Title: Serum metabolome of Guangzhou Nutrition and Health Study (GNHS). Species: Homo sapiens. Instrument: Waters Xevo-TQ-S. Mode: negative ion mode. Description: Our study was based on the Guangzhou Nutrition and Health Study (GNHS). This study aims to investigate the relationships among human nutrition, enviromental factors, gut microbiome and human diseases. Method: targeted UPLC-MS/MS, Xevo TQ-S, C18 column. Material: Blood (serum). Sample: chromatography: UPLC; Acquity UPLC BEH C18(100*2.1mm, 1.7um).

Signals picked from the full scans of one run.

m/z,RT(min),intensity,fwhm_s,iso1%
209.900,1.84,5.3e3,1,-
263.000,1.89,9.9e4,7,-
300.000,1.89,3.7e4,4,-
179.900,1.91,3.5e4,5,-
270.000,2.02,4.4e5,5,-
209.900,2.05,1.9e4,3,-
251.000,2.09,4.4e3,4,-
237.000,2.09,4.0e3,2,-
209.900,2.14,8.3e3,2,-
307.900,2.17,8.3e2,2,-
300.000,2.18,2.1e4,3,-
263.000,2.22,1.1e4,3,-
251.000,2.23,1.6e4,2,-
179.900,2.24,4.4e4,3,-
443.100,2.24,8.9e4,5,-
237.000,2.29,2.8e4,1,-
239.900,2.32,5.3e5,5,-
300.000,2.34,1.5e4,5,-
209.900,2.35,1.7e4,1,-
270.000,2.37,2.2e3,1,-
263.000,2.38,3.9e3,3,-
307.900,2.41,1.7e4,1,-
179.900,2.44,7.9e4,2,-
300.000,2.45,1.7e4,5,-
237.000,2.51,2.2e5,4,-
263.000,2.52,5.0e3,1,-
251.000,2.57,2.8e2,1,-
239.900,2.57,4.6e2,1,-
300.000,2.62,2.3e4,1,-
280.900,2.63,8.4e4,4,-
251.000,2.63,1.5e4,2,-
325.900,2.64,9.9e3,2,-
239.900,2.64,3.9e2,1,-
325.900,2.68,9.4e3,1,-
209.900,2.68,4.9e5,4,-
307.900,2.70,1.8e3,1,-
476.100,2.71,1.0e3,2,-
263.000,2.72,2.0e5,4,-
270.000,2.73,3.2e3,2,-
245.900,2.74,1.0e2,3,-
300.000,2.75,1.7e4,2,-
179.900,2.77,1.0e5,6,-
251.000,2.80,4.6e5,4,-
300.000,2.83,2.2e4,2,-
325.900,2.84,1.3e4,2,-
263.000,2.89,5.2e3,1,-
300.000,2.91,1.5e4,2,-
263.000,2.92,1.4e3,1,-
237.000,2.94,3.1e3,2,-
300.000,2.96,1.5e4,1,-
